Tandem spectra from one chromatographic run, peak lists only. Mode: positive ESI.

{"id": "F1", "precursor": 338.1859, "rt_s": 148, "peaks": {"188.0710": 100, "146.0625": 69, "129.1063": 63, "175.1234": 44, "110.0767": 37, "229.0959": 35, "120.0850": 32, "130.0680": 31, "130.0882": 26, "147.1157": 25, "246.1187": 22, "156.0851": 21, "183.0913": 21, "144.0821": 21, "84.0851": 19, "132.0788": 19, "187.0731": 18, "232.1095": 17, "102.0583": 17, "166.0878": 17, "201.1251": 17, "129.0718": 16, "258.1462": 16, "173.0617": 16, "115.0517": 15, "167.1217": 14, "228.0949": 14, "226.1219": 14, "211.1101": 13, "136.0769": 13, "158.1040": 12, "86.1011": 12, "241.1311": 12, "201.0870": 12, "159.0945": 12, "231.1064": 12}}

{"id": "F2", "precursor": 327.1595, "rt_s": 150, "peaks": {"136.0784": 100, "129.1046": 20, "187.1084": 18, "119.0530": 18, "120.0848": 18, "130.0890": 17, "91.0583": 14, "84.0857": 14, "110.0747": 14, "147.1155": 13, "175.1198": 10, "148.0785": 9, "137.0798": 8, "213.1252": 8, "86.1006": 7, "201.1261": 7, "258.1436": 7, "240.1315": 7, "147.0475": 6, "115.0902": 6, "102.0599": 6, "173.1294": 5, "181.1019": 5, "116.0751": 5, "199.1083": 5, "168.0877": 5, "255.1441": 5, "215.1052": 5, "142.0875": 5, "272.1735": 5, "233.0941": 5, "84.0504": 4, "167.1207": 4, "227.0966": 4, "152.0736": 4, "158.0968": 4}}

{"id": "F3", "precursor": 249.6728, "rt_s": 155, "peaks": {"175.1201": 100, "86.1021": 40, "116.0743": 26, "158.0954": 24, "140.0838": 16, "130.1009": 11, "185.1063": 9, "115.0900": 7, "112.0895": 7, "110.0759": 6, "146.0988": 6, "176.1240": 5, "195.1116": 5, "212.1393": 4, "87.1033": 4, "114.1066": 4, "144.0696": 4, "157.1093": 3, "143.0836": 2, "117.0775": 2, "98.0627": 2, "103.0608": 2, "95.0655": 2, "213.1293": 2}}

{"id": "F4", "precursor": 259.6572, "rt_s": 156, "peaks": {"120.0844": 100, "175.1192": 69, "103.0602": 17, "132.0835": 14, "121.0846": 13, "110.0739": 13, "86.1026": 13, "136.0787": 13, "116.0750": 11, "144.0815": 11, "84.0876": 11, "146.0611": 10, "115.0926": 9, "158.0951": 9, "170.0629": 8, "84.0502": 8, "140.0863": 7, "255.1452": 7, "130.1003": 7, "129.1089": 6, "130.0886": 6, "159.0934": 6, "179.1193": 6, "112.0913": 5, "130.0711": 5, "212.1429": 5, "167.0974": 5, "176.1235": 4, "125.0742": 4, "195.1096": 4, "85.0457": 4, "185.1013": 4, "114.1075": 4, "141.0991": 4, "115.0518": 4, "122.0759": 4}}

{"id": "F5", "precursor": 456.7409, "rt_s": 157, "peaks": {"237.1350": 100, "166.0625": 66, "110.0754": 50, "220.1081": 41, "147.1153": 36, "209.1416": 36, "251.1498": 35, "129.1049": 30, "130.0892": 30, "407.2094": 29, "223.1556": 28, "347.1925": 27, "456.7412": 25, "350.2178": 23, "258.1461": 19, "330.1644": 18, "238.1362": 16, "276.1550": 16, "407.7084": 12, "102.0595": 12, "217.0831": 10, "240.1344": 9, "164.1205": 9, "213.1247": 9, "401.1998": 8, "201.0878": 8, "84.0858": 8, "288.1201": 7, "187.0719": 7, "312.1562": 7, "221.1106": 7, "408.2130": 6, "187.1445": 6, "417.1591": 6, "244.1671": 6, "252.1517": 6}}

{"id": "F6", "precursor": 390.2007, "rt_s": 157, "peaks": {"110.0757": 100, "230.1379": 83, "147.1154": 67, "348.1689": 59, "130.0917": 57, "307.1632": 56, "129.1043": 47, "187.0728": 47, "355.1873": 43, "86.1011": 38, "102.0589": 37, "321.1808": 33, "183.1142": 32, "175.1126": 30, "159.0815": 29, "201.1218": 28, "248.1531": 27, "217.1344": 27, "84.0861": 27, "120.0855": 27, "212.1255": 27, "210.1226": 26, "388.2061": 25, "226.1224": 24, "243.1326": 23, "213.0854": 23, "347.1784": 23, "136.0793": 23, "171.1129": 22, "259.0912": 22, "215.1372": 22, "244.1653": 22, "115.0919": 21, "166.0615": 21, "147.0746": 19, "148.1160": 19}}

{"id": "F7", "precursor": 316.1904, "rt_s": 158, "peaks": {"175.1210": 100, "86.1009": 54, "203.1026": 52, "116.0747": 43, "129.1056": 32, "158.0948": 29, "110.0748": 25, "227.1033": 23, "197.1290": 22, "287.1364": 21, "130.0909": 20, "136.0790": 20, "304.1593": 20, "199.1802": 19, "269.1230": 19, "231.0978": 17, "102.0600": 17, "185.0969": 17, "244.1672": 16, "147.1146": 14, "120.0848": 14, "84.0860": 14, "173.1316": 14, "140.0737": 13, "209.0920": 13, "215.1404": 13, "143.1199": 12, "159.0774": 12, "226.1156": 12, "219.1312": 11, "115.0904": 11, "186.1204": 10, "169.1362": 10, "204.1378": 10, "157.0998": 9, "172.0751": 9}}

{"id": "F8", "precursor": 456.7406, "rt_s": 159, "peaks": {"237.1349": 100, "110.0743": 64, "166.0638": 61, "147.1140": 52, "209.1401": 46, "129.1051": 44, "130.0888": 40, "220.1087": 33, "251.1496": 24, "227.1038": 23, "223.1552": 23, "258.1456": 23, "347.1914": 20, "238.1363": 19, "276.1544": 17, "350.2151": 17, "456.7424": 16, "102.0599": 16, "407.2054": 16, "147.0783": 15, "201.1294": 15, "215.1374": 14, "187.0696": 14, "288.1197": 13, "86.1018": 12, "330.1663": 11, "245.1147": 11, "164.1227": 11, "213.1229": 10, "155.0846": 10, "240.1322": 10, "228.1344": 9, "84.0842": 9, "185.0926": 9, "187.1438": 9, "221.1062": 9}}

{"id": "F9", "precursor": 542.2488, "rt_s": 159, "peaks": {"223.1083": 100, "251.1024": 56, "224.1098": 14, "136.0784": 14, "147.1134": 9, "234.1491": 8, "345.1765": 6, "235.1454": 6, "350.1668": 6, "252.1034": 5, "248.1620": 5, "178.0869": 5, "362.2042": 5, "253.1003": 4, "166.0925": 4, "213.1237": 4, "110.0761": 4, "215.1398": 4, "249.1609": 4, "270.1419": 4, "203.1004": 4, "373.1316": 4, "316.1898": 4, "217.0784": 3, "182.0880": 3, "130.0531": 3, "130.0875": 3, "272.1194": 3, "344.1911": 3, "317.1386": 3, "242.1091": 3, "245.1070": 3, "201.1209": 3, "229.1177": 3, "129.1052": 3, "502.2080": 3}}

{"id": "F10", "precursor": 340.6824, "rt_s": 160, "peaks": {"147.1147": 100, "207.1118": 80, "129.1049": 70, "120.0838": 63, "175.1187": 63, "110.0756": 57, "84.0871": 46, "229.1568": 39, "136.0773": 39, "162.0936": 33, "102.0597": 30, "86.1023": 29, "173.1311": 27, "171.1124": 26, "184.1096": 26, "130.0905": 25, "272.1722": 25, "199.1066": 24, "181.1003": 24, "144.0822": 24, "187.1057": 23, "309.1494": 20, "212.0978": 20, "167.0854": 19, "208.1122": 19, "244.1629": 19, "155.0828": 18, "239.1424": 18, "235.1166": 18, "249.1562": 18, "212.1405": 18, "226.1130": 18, "101.0750": 17, "200.1407": 17, "141.1023": 17, "267.1342": 16}}

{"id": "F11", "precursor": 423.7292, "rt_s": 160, "peaks": {"120.0841": 100, "129.1054": 44, "191.1178": 33, "255.1425": 33, "343.2062": 33, "147.1154": 26, "136.0785": 23, "248.1578": 20, "201.1227": 19, "175.1203": 18, "102.0588": 15, "219.1171": 15, "272.1725": 13, "182.0812": 12, "114.0597": 11, "376.2550": 11, "171.1147": 11, "244.1631": 10, "173.1309": 10, "130.0917": 10, "245.0778": 10, "187.1145": 9, "227.0659": 9, "288.0800": 9, "110.0745": 9, "84.0489": 9, "230.1482": 8, "242.1860": 8, "344.2118": 8, "313.1237": 8, "143.1212": 7, "167.0840": 7, "229.1249": 7, "173.0905": 7, "240.1377": 7, "185.0962": 7}}

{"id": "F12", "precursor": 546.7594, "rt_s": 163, "peaks": {"231.0606": 100, "203.0658": 85, "185.0567": 63, "147.1152": 43, "260.1977": 36, "129.1047": 27, "446.2912": 24, "387.1215": 17, "187.0712": 16, "215.1374": 15, "187.1077": 14, "261.1960": 12, "290.0977": 12, "244.0907": 12, "159.0803": 11, "369.1018": 11, "318.0897": 11, "243.1131": 11, "201.1226": 11, "258.1128": 10, "130.0877": 10, "544.2581": 10, "411.1881": 10, "300.1530": 10, "260.1596": 9, "341.1067": 9, "286.1724": 9, "345.1350": 9, "372.1497": 9, "243.1357": 9, "157.0671": 9, "232.0641": 8, "317.2161": 8, "116.0744": 8, "360.1353": 8, "300.0797": 8}}

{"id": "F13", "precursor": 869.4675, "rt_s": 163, "peaks": {"869.4734": 100, "168.0640": 6, "396.2227": 6, "568.3522": 6, "639.3745": 5, "302.1329": 5, "325.1867": 5, "249.1194": 5, "551.3099": 5, "305.1288": 4, "399.1811": 4, "626.3134": 4, "341.1719": 4, "326.1781": 3, "204.0934": 3, "598.3328": 3, "550.2536": 3, "592.2677": 3, "84.0472": 3, "525.2068": 3, "519.1949": 3, "276.1620": 3, "231.0976": 3, "373.1277": 3, "435.2039": 3, "504.1958": 3, "212.1140": 3, "569.3611": 3, "376.1514": 3, "233.1454": 3, "263.1133": 3, "358.2065": 3, "329.1917": 3, "726.3099": 3, "277.1053": 3, "608.3141": 3}}

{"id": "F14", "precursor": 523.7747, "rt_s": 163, "peaks": {"136.0774": 100, "223.1079": 36, "251.1018": 20, "234.1400": 19, "129.1056": 19, "173.1297": 14, "229.1169": 13, "201.0854": 13, "201.1205": 13, "187.1100": 12, "185.1655": 11, "244.1196": 10, "86.1012": 10, "302.1286": 10, "258.1063": 9, "147.1154": 9, "246.1028": 9, "178.0868": 9, "268.0776": 9, "137.0802": 9, "403.2311": 9, "329.1365": 9, "261.1549": 8, "233.0908": 8, "272.1556": 8, "320.1331": 8, "240.1322": 8, "173.0938": 8, "357.1604": 8, "203.1070": 7, "378.1737": 7, "288.1177": 7, "110.0745": 7, "101.0740": 7, "249.1197": 7, "319.1512": 7}}

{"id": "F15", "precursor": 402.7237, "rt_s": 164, "peaks": {"110.0753": 100, "136.0774": 79, "187.1435": 74, "129.1040": 62, "175.1186": 61, "252.1092": 61, "309.1297": 47, "130.0886": 44, "86.1006": 42, "215.1374": 40, "147.1142": 38, "262.1394": 36, "182.0838": 33, "380.1669": 32, "195.0883": 31, "143.1206": 31, "201.1229": 27, "217.1267": 27, "231.0997": 25, "226.1216": 22, "237.1308": 22, "219.1344": 21, "102.0574": 21, "157.0983": 21, "209.1385": 21, "244.1671": 20, "189.0912": 20, "173.1303": 19, "224.1145": 19, "253.1160": 19, "129.0682": 19, "352.1701": 19, "187.1169": 19, "116.0722": 18, "213.0917": 18, "165.0547": 18}}

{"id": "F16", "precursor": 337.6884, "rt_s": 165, "peaks": {"136.0783": 100, "170.0948": 82, "175.1187": 39, "299.1322": 38, "206.1176": 36, "120.0861": 31, "124.0886": 29, "281.1263": 27, "84.0864": 26, "110.0757": 26, "244.1623": 26, "147.1152": 24, "215.1411": 22, "129.1034": 21, "130.0898": 21, "86.1015": 21, "183.1496": 19, "137.0825": 18, "207.1248": 16, "159.0796": 15, "158.0934": 15, "201.1219": 14, "173.1296": 14, "183.1165": 12, "170.0689": 12, "187.0717": 12, "166.0878": 11, "255.1422": 11, "157.1342": 11, "180.0694": 10, "190.0878": 10, "197.1344": 10, "141.1058": 10, "155.1224": 10, "235.1138": 10, "180.1030": 9}}

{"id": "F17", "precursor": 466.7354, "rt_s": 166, "peaks": {"199.1807": 100, "227.1749": 34, "110.0758": 30, "262.1506": 28, "187.0718": 21, "175.1190": 19, "215.1363": 16, "141.0679": 16, "217.0816": 15, "86.1016": 14, "104.0557": 14, "143.1212": 14, "136.0786": 13, "147.1147": 13, "243.1367": 13, "391.1913": 12, "245.1255": 12, "298.1005": 12, "234.1448": 11, "229.1195": 11, "200.1913": 11, "129.1036": 11, "116.0774": 10, "201.1220": 10, "84.0878": 9, "263.1017": 9, "120.0849": 9, "207.0804": 9, "184.0714": 9, "185.1314": 9, "84.0491": 8, "200.1384": 8, "128.0744": 8, "216.1328": 8, "159.0741": 8, "258.1479": 8}}

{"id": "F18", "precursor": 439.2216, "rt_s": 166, "peaks": {"136.0770": 100, "129.1069": 38, "110.0733": 36, "147.1156": 31, "130.0876": 29, "173.1290": 22, "189.0882": 21, "159.1151": 20, "175.1212": 17, "187.1069": 16, "230.1227": 16, "215.1420": 16, "203.0707": 16, "143.1178": 16, "226.1145": 15, "171.0807": 14, "186.1254": 14, "347.2268": 13, "131.0869": 13, "183.1116": 13, "203.0902": 13, "183.1466": 13, "240.1393": 13, "200.1350": 13, "235.1152": 13, "181.0978": 13, "120.0855": 12, "157.1381": 12, "182.0876": 12, "227.1022": 12, "262.1386": 12, "147.0461": 11, "405.1675": 11, "156.0806": 11, "159.0741": 11, "185.1305": 11}}

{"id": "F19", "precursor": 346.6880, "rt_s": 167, "peaks": {"303.1453": 100, "136.0777": 41, "320.1723": 33, "228.1348": 25, "304.1483": 19, "185.1051": 19, "129.1047": 17, "155.0838": 16, "147.1128": 16, "261.1242": 14, "175.1196": 13, "110.0720": 12, "120.0843": 12, "118.0892": 11, "258.1457": 11, "201.1255": 10, "115.0906": 9, "86.1014": 9, "147.0419": 9, "119.0544": 8, "195.1136": 8, "256.1318": 8, "112.0909": 7, "192.0969": 7, "159.0774": 7, "286.1174": 7, "156.0827": 6, "213.0902": 6, "138.0698": 6, "244.0970": 6, "143.1231": 6, "272.1688": 6, "212.1370": 6, "127.0898": 6, "194.1001": 6, "158.1010": 6}}

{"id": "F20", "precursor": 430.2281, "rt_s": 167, "peaks": {"175.1183": 100, "86.1009": 72, "187.0730": 72, "159.0777": 71, "201.1232": 60, "102.0601": 60, "129.1051": 57, "141.0686": 56, "147.1152": 54, "169.0598": 49, "243.1294": 47, "246.1813": 47, "130.0900": 41, "244.1671": 39, "215.1403": 38, "143.1193": 38, "187.1105": 36, "197.1297": 35, "274.1859": 32, "185.1657": 32, "300.1556": 31, "229.1534": 30, "357.2076": 28, "242.1531": 27, "110.0746": 26, "327.1280": 25, "169.1341": 24, "84.0861": 24, "185.0906": 24, "257.1628": 22, "216.1371": 22, "227.1044": 21, "201.0858": 21, "301.1056": 21, "288.1206": 21, "171.1128": 20}}

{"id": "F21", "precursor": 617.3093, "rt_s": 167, "peaks": {"617.3098": 100, "245.0773": 85, "243.0967": 73, "358.1231": 72, "260.1970": 59, "147.1154": 38, "201.1227": 33, "227.0658": 28, "359.1245": 20, "114.0579": 20, "102.0580": 18, "129.1047": 17, "130.0910": 16, "375.2235": 16, "244.0977": 12, "212.0991": 12, "187.1116": 11, "330.1265": 11, "136.0774": 11, "229.1185": 10, "86.1005": 9, "199.0706": 9, "615.3806": 9, "185.1699": 8, "357.2141": 8, "202.1265": 8, "242.1859": 8, "261.1959": 8, "504.2646": 7, "228.1350": 7, "226.1237": 7, "110.0726": 7, "162.0572": 7, "201.0872": 7, "258.1431": 7, "213.0874": 7}}

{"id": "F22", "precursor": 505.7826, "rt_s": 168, "peaks": {"427.7391": 100, "283.1397": 75, "169.0990": 67, "157.0991": 64, "155.0835": 64, "428.2408": 62, "226.1192": 62, "129.1051": 61, "147.1155": 57, "141.1043": 53, "340.1598": 46, "208.0593": 42, "456.2478": 41, "127.0896": 40, "275.1702": 39, "394.2035": 34, "456.7511": 31, "254.1514": 29, "257.1601": 29, "426.2289": 28, "295.1430": 27, "258.1455": 26, "422.2000": 25, "130.0893": 25, "186.1231": 20, "297.1900": 20, "325.1866": 19, "505.7858": 18, "388.2504": 17, "439.2256": 17, "312.1640": 16, "284.1436": 16, "475.2844": 16, "285.1515": 16, "298.1760": 15, "280.1616": 15}}

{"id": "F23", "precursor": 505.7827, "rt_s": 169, "peaks": {"427.7396": 100, "169.0991": 61, "283.1377": 58, "155.0842": 57, "141.1049": 53, "505.7825": 43, "428.2397": 41, "129.1052": 41, "258.1440": 40, "275.1702": 39, "127.0898": 37, "456.2488": 37, "226.1186": 36, "157.0995": 36, "340.1588": 35, "147.1149": 27, "257.1616": 25, "254.1491": 25, "295.1401": 23, "426.2357": 22, "394.2060": 20, "388.2535": 20, "130.0906": 17, "186.1219": 17, "422.2007": 15, "297.1912": 14, "208.0616": 14, "439.2263": 13, "456.7451": 13, "280.1676": 12, "325.1874": 12, "428.7404": 12, "240.1331": 12, "281.1218": 12, "212.1032": 11, "475.2875": 11}}

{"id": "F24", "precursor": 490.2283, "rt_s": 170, "peaks": {"203.1022": 100, "231.0966": 70, "175.1188": 18, "201.1212": 17, "488.3111": 17, "185.0942": 16, "208.0625": 14, "229.1202": 14, "173.1312": 13, "215.1405": 12, "129.1057": 11, "420.2011": 11, "204.1037": 11, "344.1832": 9, "187.1466": 9, "272.1284": 8, "147.1126": 8, "213.0871": 8, "243.1362": 8, "217.0788": 8, "244.1646": 8, "120.0862": 8, "140.0733": 8, "162.0538": 7, "86.1012": 7, "312.1558": 7, "232.1011": 7, "168.0676": 7, "102.0609": 6, "158.0805": 6, "110.0784": 6, "240.1311": 6, "186.1219": 6, "183.1151": 5, "197.1285": 5, "187.1035": 5}}

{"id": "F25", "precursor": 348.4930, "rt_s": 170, "peaks": {"136.0790": 100, "159.0930": 83, "110.0739": 77, "129.1052": 44, "130.0669": 37, "147.1155": 37, "130.0904": 34, "235.1080": 27, "102.0593": 24, "84.0863": 24, "132.0826": 22, "267.1092": 20, "193.0969": 18, "120.0839": 17, "275.1274": 14, "170.0611": 13, "234.1439": 13, "202.1056": 12, "199.1101": 12, "175.1178": 11, "156.0780": 11, "141.0704": 10, "249.0966": 9, "263.1119": 9, "252.1110": 9, "239.1164": 8, "84.0504": 8, "187.1086": 8, "160.0929": 8, "255.1443": 8, "258.1019": 7, "250.1018": 7, "296.1521": 7, "141.1094": 7, "203.1106": 7, "216.1378": 7}}

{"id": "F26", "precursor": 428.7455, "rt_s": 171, "peaks": {"145.0994": 100, "173.0932": 74, "175.1196": 42, "183.1486": 39, "229.1553": 25, "272.1627": 22, "143.1206": 21, "86.1014": 21, "169.0975": 17, "171.1154": 17, "269.1238": 16, "215.1365": 15, "211.1452": 14, "129.1048": 14, "287.1361": 14, "201.0888": 13, "242.1529": 13, "147.1137": 13, "208.0612": 12, "185.1652": 12, "417.2439": 12, "141.1041": 12, "101.0761": 12, "229.1150": 10, "110.0750": 10, "217.1203": 10, "120.0841": 9, "243.1346": 9, "201.1210": 8, "162.0560": 8, "343.1691": 8, "199.1781": 8, "181.0967": 8, "226.1172": 8, "227.1450": 8, "102.0567": 7}}

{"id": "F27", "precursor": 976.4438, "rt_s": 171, "peaks": {"976.4511": 100, "343.2072": 6, "458.2324": 3, "973.5526": 3, "974.5353": 2, "344.2143": 2, "459.2284": 2, "972.5322": 1, "462.1930": 1, "255.1466": 1, "286.1712": 1, "617.2705": 1, "973.4623": 1, "457.2299": 1, "771.3782": 1, "276.1400": 1, "600.2413": 1, "204.0860": 1, "360.1357": 1, "486.2540": 1, "602.2924": 1, "917.8910": 1, "314.0843": 1, "566.2581": 1, "446.2615": 1, "959.4131": 1, "480.0746": 1, "228.1400": 1, "562.2451": 1, "767.2850": 1, "187.1037": 1, "792.3079": 1, "561.2894": 1, "345.1969": 1, "357.1878": 1, "826.8480": 1}}

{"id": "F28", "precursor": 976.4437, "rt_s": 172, "peaks": {"976.4491": 100, "458.2348": 6, "343.2068": 6, "974.5002": 4, "272.1672": 2, "973.5411": 2, "156.0812": 2, "958.6942": 2, "489.2341": 2, "962.4437": 2, "316.1266": 2, "204.0910": 2, "974.4250": 2, "377.1585": 2, "560.2725": 2, "314.1195": 2, "481.2123": 2, "571.3287": 2, "258.1384": 1, "277.1522": 1, "390.2503": 1, "857.4697": 1, "444.1343": 1, "258.1033": 1, "356.1838": 1, "359.2014": 1, "692.8250": 1, "832.3159": 1, "478.2448": 1, "639.3484": 1, "787.4330": 1, "297.1145": 1, "336.1574": 1, "352.0972": 1, "691.2397": 1, "460.1288": 1}}

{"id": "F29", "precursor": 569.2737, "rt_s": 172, "peaks": {"215.1397": 100, "489.2654": 54, "233.0935": 48, "205.0986": 47, "104.0555": 38, "356.1905": 34, "160.0790": 33, "257.1218": 33, "215.0834": 26, "231.0960": 21, "328.1975": 20, "490.2679": 19, "344.1260": 14, "203.1030": 13, "86.1010": 12, "216.1398": 11, "213.1230": 11, "343.2032": 10, "234.1455": 10, "157.1349": 9, "120.0849": 9, "201.1214": 9, "229.1357": 9, "230.1104": 9, "244.1318": 8, "220.0897": 8, "206.1051": 8, "185.0964": 8, "188.0767": 8, "213.0842": 8, "169.1338": 8, "270.1396": 7, "343.1609": 7, "345.1328": 7, "285.1523": 7, "211.1405": 7}}

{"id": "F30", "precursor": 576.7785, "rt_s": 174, "peaks": {"221.1286": 100, "120.0846": 95, "249.1235": 58, "176.1084": 45, "574.3157": 27, "333.1754": 24, "204.1343": 21, "461.2318": 20, "444.2057": 17, "575.2418": 15, "250.1288": 14, "222.1316": 14, "261.1234": 13, "576.7737": 12, "364.1492": 12, "331.1241": 11, "315.1706": 10, "203.1003": 10, "136.0795": 10, "129.1050": 10, "374.2071": 9, "217.0797": 9, "462.2437": 9, "231.1095": 8, "242.1482": 8, "156.0770": 8, "186.0892": 8, "177.1122": 8, "197.1286": 8, "334.1774": 7, "216.0982": 7, "443.2256": 7, "201.1271": 7, "110.0748": 7, "187.1091": 7, "445.2407": 6}}

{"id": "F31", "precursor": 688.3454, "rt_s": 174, "peaks": {"358.1219": 100, "688.3449": 99, "245.0771": 48, "229.0822": 47, "218.1508": 39, "147.1140": 30, "359.1281": 23, "217.1178": 17, "331.2322": 17, "258.1419": 17, "443.2177": 17, "201.1230": 16, "120.0856": 16, "244.0946": 13, "471.2129": 13, "86.1016": 12, "330.1283": 12, "329.1805": 12, "129.1046": 12, "136.0764": 11, "244.1586": 11, "110.0743": 10, "215.1369": 10, "230.1077": 10, "175.1195": 10, "201.0848": 10, "315.1665": 10, "358.1742": 9, "214.1235": 9, "102.0584": 9, "685.3171": 9, "243.1360": 9, "211.1439": 9, "312.1596": 9, "246.0938": 8, "287.1351": 8}}

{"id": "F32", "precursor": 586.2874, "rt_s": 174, "peaks": {"266.1269": 100, "586.2938": 94, "110.0743": 87, "327.2018": 71, "426.2696": 47, "249.0982": 40, "147.1154": 36, "155.0917": 35, "520.2560": 32, "258.1467": 30, "332.1906": 29, "358.1984": 25, "129.1094": 24, "388.2206": 24, "186.0873": 23, "267.1295": 23, "422.2165": 21, "228.1315": 18, "211.1435": 18, "199.1430": 18, "374.1573": 17, "553.2533": 17, "549.3020": 17, "310.1757": 16, "328.2077": 16, "398.2695": 16, "323.1539": 16, "288.1380": 15, "326.1533": 15, "171.1161": 15, "203.1107": 15, "398.2403": 14, "286.1358": 14, "497.2998": 14, "227.1674": 14, "299.1602": 14}}

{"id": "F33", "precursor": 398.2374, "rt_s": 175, "peaks": {"199.1808": 100, "86.1012": 67, "175.1194": 63, "141.1040": 44, "227.1752": 36, "384.1856": 35, "169.0986": 22, "227.1018": 21, "341.1799": 16, "110.0738": 11, "200.1842": 11, "195.1129": 10, "199.1089": 10, "342.1679": 9, "287.1344": 9, "244.1279": 8, "158.0948": 7, "136.0778": 7, "324.1509": 7, "385.1855": 6, "304.1594": 6, "269.1234": 6, "248.1400": 6, "126.0573": 6, "116.0735": 6, "157.1345": 6, "156.0800": 6, "245.1112": 6, "366.1739": 5, "244.1628": 5, "229.1558": 5, "120.0836": 4, "129.1040": 4, "130.0900": 4, "314.1448": 4, "343.1665": 4}}

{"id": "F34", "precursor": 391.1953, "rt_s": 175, "peaks": {"136.0778": 100, "110.0750": 43, "147.1149": 42, "266.1226": 35, "120.0828": 34, "129.1065": 29, "130.0892": 29, "175.1187": 25, "323.1427": 22, "305.1327": 20, "259.0919": 19, "215.1396": 18, "155.0959": 17, "104.0578": 17, "249.1002": 17, "265.1179": 17, "246.1792": 16, "113.0766": 16, "240.1341": 15, "227.1035": 15, "288.1111": 14, "332.1920": 14, "186.0906": 14, "161.0744": 13, "203.1213": 13, "143.1207": 13, "231.0974": 13, "257.1593": 12, "324.1501": 11, "102.0608": 11, "173.1301": 11, "86.1022": 11, "119.0501": 11, "239.1549": 11, "258.1480": 11, "297.1586": 11}}

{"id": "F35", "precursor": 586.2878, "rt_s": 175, "peaks": {"110.0755": 100, "266.1265": 76, "155.0931": 66, "129.1051": 48, "201.1211": 39, "143.1204": 39, "215.1414": 38, "327.2036": 36, "586.2922": 30, "147.1176": 28, "249.1017": 28, "258.1363": 27, "520.2632": 24, "213.0904": 23, "171.1122": 22, "326.1720": 22, "244.1325": 20, "275.1792": 19, "584.3157": 19, "315.1609": 19, "111.0805": 19, "300.1265": 18, "357.1584": 18, "227.1010": 18, "203.1045": 18, "183.1502": 17, "156.0794": 16, "245.1160": 16, "267.1280": 16, "310.1787": 16, "185.0889": 16, "521.2505": 16, "257.1634": 15, "168.1254": 15, "173.0911": 15, "213.1242": 15}}

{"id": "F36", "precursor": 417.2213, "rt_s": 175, "peaks": {"186.0876": 100, "143.1202": 87, "136.0780": 72, "288.2020": 64, "129.1046": 61, "201.1234": 53, "203.1070": 49, "147.1138": 46, "175.1214": 43, "120.0848": 41, "244.1656": 38, "187.0714": 33, "173.1292": 32, "155.0851": 30, "183.1130": 29, "110.0769": 28, "187.1041": 27, "215.1383": 27, "185.0945": 26, "229.1201": 26, "217.0816": 26, "86.1019": 24, "171.1143": 24, "130.0882": 23, "169.0647": 22, "84.0872": 21, "231.0999": 21, "158.0941": 20, "199.1087": 20, "262.1375": 20, "213.0873": 19, "243.1348": 19, "102.0598": 19, "219.1463": 17, "126.0942": 17, "228.1337": 16}}

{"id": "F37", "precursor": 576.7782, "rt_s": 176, "peaks": {"574.3349": 100, "573.3350": 96, "120.0837": 38, "221.1289": 28, "175.1192": 26, "461.2306": 19, "129.1063": 17, "187.1102": 17, "575.2430": 16, "261.1235": 14, "176.1074": 13, "315.1642": 12, "249.1207": 12, "329.1793": 11, "186.1246": 11, "217.0800": 11, "228.1323": 11, "186.0874": 10, "259.1360": 10, "147.1149": 9, "102.0568": 9, "213.1203": 9, "333.1685": 9, "229.1545": 9, "231.1015": 8, "299.1671": 8, "364.1485": 8, "374.2072": 8, "204.1327": 8, "156.0800": 8, "258.1388": 8, "171.1156": 8, "233.1230": 7, "159.0781": 7, "245.1203": 7, "185.0908": 7}}

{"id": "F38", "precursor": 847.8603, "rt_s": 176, "peaks": {"847.8671": 100, "807.9965": 67, "845.4318": 65, "846.3447": 63, "213.1629": 59, "844.4407": 49, "342.2040": 38, "845.3721": 37, "185.1665": 36, "557.2927": 34, "175.1201": 31, "246.1534": 31, "343.2008": 28, "214.1606": 27, "839.3544": 26, "472.2267": 25, "204.0894": 24, "844.5001": 23, "456.2559": 23, "201.1230": 22, "672.3197": 22, "844.3857": 22, "510.2558": 19, "539.2917": 19, "486.2188": 18, "214.0947": 18, "265.1269": 16, "545.3217": 15, "304.0883": 15, "267.1324": 14, "493.2074": 14, "411.2044": 14, "132.1040": 13, "467.2242": 13, "492.2144": 13, "774.3785": 13}}

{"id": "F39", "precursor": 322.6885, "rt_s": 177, "peaks": {"201.1240": 100, "158.0942": 51, "215.1138": 47, "175.1207": 39, "86.1022": 31, "303.1762": 28, "229.1181": 25, "183.1136": 24, "286.1503": 18, "116.0738": 17, "202.1272": 15, "173.0935": 13, "232.1382": 13, "157.1336": 12, "120.0847": 11, "156.1021": 11, "112.0908": 11, "172.1099": 10, "110.0739": 9, "185.1298": 9, "198.0879": 8, "100.0545": 8, "159.0932": 8, "129.1053": 8, "156.0798": 7, "130.0933": 7, "230.1214": 7, "141.1049": 7, "197.1087": 6, "84.0873": 6, "269.1211": 6, "87.1047": 5, "170.0618": 5, "127.0909": 5, "132.0845": 5, "138.0921": 5}}

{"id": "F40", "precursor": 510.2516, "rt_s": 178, "peaks": {"260.0872": 100, "203.0665": 49, "345.1754": 34, "327.1672": 29, "147.1134": 29, "447.2180": 29, "175.0717": 27, "201.1240": 25, "197.1288": 25, "129.1062": 22, "143.1205": 20, "373.1680": 19, "173.1297": 18, "215.1403": 15, "229.1545": 15, "171.1149": 15, "157.0645": 14, "214.1549": 14, "286.1378": 14, "86.1012": 14, "283.1772": 13, "136.0780": 12, "311.1712": 12, "240.1335": 11, "204.0679": 11, "175.1161": 10, "245.1063": 10, "199.1101": 10, "217.1209": 10, "248.1550": 10, "130.0883": 9, "259.0978": 9, "200.1419": 9, "183.1165": 9, "293.1168": 9, "258.1458": 9}}

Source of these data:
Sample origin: Mus musculus
MS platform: maXis 4G
Material: caecum
Treatment: taurocholic acid gavage
Extract: methanol-water (7:3)
Title: Bile acids gavage experiment
Keywords: bile acids, mice
Accession: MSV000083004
